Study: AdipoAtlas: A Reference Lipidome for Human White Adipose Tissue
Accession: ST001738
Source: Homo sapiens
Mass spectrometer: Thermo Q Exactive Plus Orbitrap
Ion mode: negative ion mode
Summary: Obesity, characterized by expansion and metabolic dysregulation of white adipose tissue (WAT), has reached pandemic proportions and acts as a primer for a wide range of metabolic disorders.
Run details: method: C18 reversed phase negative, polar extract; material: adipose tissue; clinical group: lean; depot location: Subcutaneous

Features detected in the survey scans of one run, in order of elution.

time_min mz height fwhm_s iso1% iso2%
16.27 519.366 5.4e4 14 36 -
16.27 714.507 4.4e4 11 - -
16.27 818.533 4.1e4 10 52 -
16.28 799.527 7.8e4 17 38 -
16.29 134.865 9.6e5 14 - -
16.29 100.905 2.3e5 13 - -
16.29 108.935 2.2e5 31 - -
16.30 184.007 1.7e5 11 - -
16.30 877.522 1.1e5 19 50 -
16.31 659.513 4.6e4 12 - -
16.31 808.549 1.9e5 17 - -
16.32 134.866 9.3e5 28 - -
16.35 783.640 6.1e5 15 - -
16.35 883.539 3.5e5 11 54 -
16.35 851.628 9.7e4 9 - -
16.35 805.523 7.6e4 11 - -
16.35 781.630 6.6e4 14 - -
16.35 945.509 6.5e4 10 - -
16.35 832.511 5.4e4 11 - -
16.35 918.611 4.7e4 9 - -
16.35 1019.514 4.0e4 10 - -
16.35 873.511 3.4e4 10 - -
16.36 834.565 5.2e4 22 - -
16.36 952.530 5.1e4 11 - -
16.37 226.966 1.8e5 4 - -
16.37 722.613 3.5e4 7 - -
16.39 178.977 3.0e5 5 - -
16.39 850.624 1.7e5 11 - -
16.39 951.527 1.1e5 10 - -
16.39 384.935 4.1e4 11 - -
16.39 763.510 3.8e4 10 - -
16.40 750.528 1.1e6 11 44 11
16.40 784.643 1.7e5 14 16 -
16.40 818.515 1.1e5 11 58 -
16.40 862.551 4.2e4 10 28 -
16.40 886.502 3.8e4 7 51 -
16.43 861.548 8.0e4 12 - -
16.43 762.507 6.7e4 12 - -
16.44 178.977 2.8e5 9 - -
16.46 115.020 6.3e4 9 - -
16.47 912.518 1.2e5 11 51 12
16.48 778.550 4.8e5 13 - -
16.48 773.580 4.5e5 13 45 12
16.48 844.531 4.1e5 14 42 -
16.48 720.497 2.8e5 11 54 -
16.48 746.512 1.2e5 12 - -
16.48 841.567 4.2e4 13 59 -
16.48 811.568 3.8e4 15 - -
16.48 980.505 3.6e4 11 - -
16.48 785.552 3.5e4 18 - -
16.51 779.553 1.1e5 13 - -
16.51 906.501 3.9e4 13 - -
16.51 836.580 3.5e4 13 55 -
16.52 100.905 1.5e5 16 - -
16.52 784.549 7.3e4 16 - -
16.54 184.007 1.6e5 7 - -
16.54 226.966 9.4e4 6 - -
16.54 556.494 6.4e4 10 35 -
16.54 766.514 4.2e4 11 - -
16.55 894.547 5.6e5 13 54 -
16.55 744.562 2.9e5 9 38 12
16.55 829.568 1.7e5 11 - -
16.55 810.565 8.0e4 17 - -
16.55 816.531 7.1e4 13 46 -
16.55 846.537 4.6e4 15 - -
16.55 953.535 4.4e4 11 - -
16.56 885.549 6.8e5 10 55 18
16.56 766.538 7.4e4 13 - -
16.60 830.571 3.6e4 10 - -
16.61 178.977 2.2e5 7 - -
16.61 740.523 1.1e5 15 - -
16.61 146.961 9.1e4 13 - -
16.62 962.534 1.5e5 13 47 -
16.62 920.562 1.3e5 14 57 -
16.62 1030.521 4.2e4 13 - -
16.63 956.517 4.3e4 13 - -
16.63 226.966 9.2e4 3 - -
16.64 988.549 3.9e4 13 - -
16.65 146.961 9.0e4 2 - -
16.66 794.533 1.7e5 11 44 12
16.66 184.007 1.5e5 3 - -
16.66 893.586 4.5e4 17 - -
16.67 688.491 7.0e4 11 43 -
16.67 767.541 4.8e4 9 - -
16.67 676.491 3.8e4 21 - -
16.68 226.966 7.7e4 5 - -
16.68 593.492 4.6e4 8 - -
16.68 461.363 4.2e4 8 34 -
16.69 580.511 7.0e4 9 42 -
16.69 556.520 3.6e4 8 - -
16.70 696.496 4.8e4 11 40 -
16.71 554.513 4.1e5 9 33 -
16.71 590.491 3.9e5 9 41 33
16.71 668.507 2.3e5 10 39 10
16.71 747.517 1.4e5 11 45 -
16.71 761.580 1.2e5 12 53 -
16.71 820.549 8.7e4 10 46 18
16.71 617.510 8.3e4 10 42 -
16.71 940.540 4.0e4 23 - -
16.72 644.546 9.9e4 10 54 -
16.72 878.591 9.0e4 13 49 -
16.72 313.078 5.4e4 8 - -
16.72 802.597 5.2e4 7 - -
16.72 819.549 3.9e4 16 - -
16.73 239.059 6.1e4 9 - -
16.73 743.538 3.5e4 4 - -
16.75 738.507 3.7e5 11 45 8
16.75 802.597 7.2e4 5 47 -
16.75 165.040 6.2e4 7 - -
16.78 569.497 1.1e5 11 - -
16.81 870.547 1.0e6 18 48 -
16.81 568.494 2.9e5 10 - -
16.81 764.522 2.7e5 13 - -
16.81 184.007 1.7e5 13 - -
16.81 834.565 1.3e5 14 51 -
16.81 939.537 1.2e5 20 - -
16.81 115.920 8.2e4 4 - -
16.81 932.517 7.8e4 19 50 -
16.81 742.537 6.1e4 6 64 -
16.81 793.534 5.2e4 18 - -
16.81 200.642 3.5e4 13 - -
16.82 897.566 9.5e4 36 35 -
16.82 226.966 5.6e4 5 - -
16.83 854.522 3.5e4 18 - -
16.84 872.553 1.2e5 20 - -
16.85 938.534 2.7e5 20 - -
16.85 896.562 2.2e5 36 - -
16.85 751.587 1.4e5 13 - -
16.85 792.530 1.1e5 17 - -
16.85 226.966 7.9e4 2 - -
16.85 802.520 5.2e4 5 - -
16.85 1000.504 4.9e4 18 - -
16.89 860.517 5.3e4 18 48 -
16.89 770.533 4.7e4 11 - -
16.90 817.568 1.1e5 13 50 12
16.90 964.549 5.9e4 33 - -
16.91 1006.521 9.1e4 12 46 -
16.92 115.020 7.3e4 67 - -
16.93 160.976 6.2e4 5 - -
16.94 178.977 2.5e5 26 - -
16.94 213.078 2.0e5 65 - -
16.94 759.536 3.9e4 10 - -
16.95 741.526 6.4e4 13 - -
16.95 256.955 5.1e4 16 - -
16.95 598.505 4.8e4 11 50 -
16.95 446.905 4.8e4 10 - -
16.97 226.966 1.7e5 9 5 -
16.97 384.935 6.5e4 11 - -
16.97 186.929 4.3e4 11 - -
16.98 714.507 2.4e5 12 42 12
16.98 316.947 2.0e5 11 5 -
16.98 115.920 1.3e5 16 - -
16.98 378.918 1.0e5 10 - -
16.98 758.533 7.0e4 14 - -
16.98 102.957 6.0e4 11 - -
16.98 362.940 4.7e4 10 - -
16.98 748.517 4.0e4 11 - -
16.99 184.007 1.5e5 7 - -
16.99 740.523 1.5e5 13 - -
16.99 452.922 3.6e4 9 - -
16.99 254.917 3.4e4 9 - -
17.02 134.865 6.2e5 16 - -
17.02 746.512 3.2e5 12 44 -
17.05 184.007 1.4e5 5 - -
17.05 773.532 6.9e4 12 - -
17.06 761.580 2.9e5 14 46 11
17.06 772.528 8.6e4 12 - -
17.07 734.533 1.4e5 13 43 -
17.08 808.549 1.3e5 12 50 -
17.08 737.581 4.8e4 5 - -
17.13 865.590 5.6e5 17 - -
17.13 796.597 3.9e5 13 - -
17.13 764.544 3.2e5 14 43 10
17.13 934.581 8.3e4 19 - -
17.13 627.464 5.2e4 17 - -
17.13 864.585 4.6e4 13 - -
17.16 566.515 3.8e5 11 40 8
17.16 866.594 2.6e5 18 - -
17.16 762.555 5.1e4 14 23 -
17.16 927.561 4.4e4 14 - -
17.16 792.567 4.2e4 10 28 -
17.20 878.552 3.3e5 13 51 -
17.20 933.578 1.6e5 19 - -
17.20 904.568 7.7e4 16 - -
17.20 828.536 4.5e4 19 - -
17.20 836.580 7.4e5 15 53 -
17.20 760.549 4.6e5 17 43 -
17.20 790.559 4.1e5 14 46 -
17.20 946.539 1.1e5 14 - -
17.20 867.597 7.4e4 19 - -
17.20 1001.565 5.2e4 20 49 -
17.20 800.536 4.7e4 11 - -
17.20 858.546 4.3e4 16 - -
17.23 947.542 5.6e4 13 - -
17.23 592.530 4.9e4 14 47 -
17.24 134.865 6.1e5 10 - -
17.24 1014.527 3.4e4 12 - -
17.26 905.571 4.7e4 13 - -
17.27 178.977 2.3e5 32 - -
17.27 784.549 6.2e4 15 - -
